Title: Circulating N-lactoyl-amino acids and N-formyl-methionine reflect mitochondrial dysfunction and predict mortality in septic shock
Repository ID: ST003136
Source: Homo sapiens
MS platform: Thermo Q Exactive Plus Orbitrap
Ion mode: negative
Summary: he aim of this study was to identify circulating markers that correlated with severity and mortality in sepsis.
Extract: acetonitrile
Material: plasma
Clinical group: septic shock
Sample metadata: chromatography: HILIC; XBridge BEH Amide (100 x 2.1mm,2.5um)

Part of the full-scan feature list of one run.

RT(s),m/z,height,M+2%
228,283.069,3.7e5,-
228,141.019,3.5e5,-
228,168.042,3.4e5,-
228,232.088,3.4e5,-
228,137.987,3.1e5,-
228,393.153,2.2e5,-
228,97.030,2.2e5,-
228,597.365,2.0e5,-
228,524.257,2.0e5,-
228,196.093,1.9e5,-
228,115.015,1.8e5,-
228,223.055,1.7e5,-
228,177.041,1.7e5,-
228,293.079,1.6e5,-
228,96.960,1.6e5,-
228,279.024,1.5e5,-
228,163.007,1.4e5,-
228,158.939,1.3e5,-
228,88.041,1.1e5,-
228,166.984,1.0e5,-
229,96.970,7.1e5,-
229,267.045,4.6e5,-
229,522.261,4.5e5,-
229,279.048,4.5e5,-
229,150.887,3.8e5,-
229,98.967,3.6e5,-
229,335.054,3.3e5,-
229,348.050,3.3e5,-
229,210.843,3.1e5,-
229,204.088,2.3e5,-
229,123.045,2.2e5,-
229,212.075,2.1e5,-
229,200.057,1.9e5,-
229,548.263,1.7e5,-
229,154.881,1.5e5,-
229,122.025,1.4e5,-
229,242.044,1.4e5,-
229,130.087,1.2e5,-
230,101.061,1.2e6,-
230,82.954,1.1e6,-
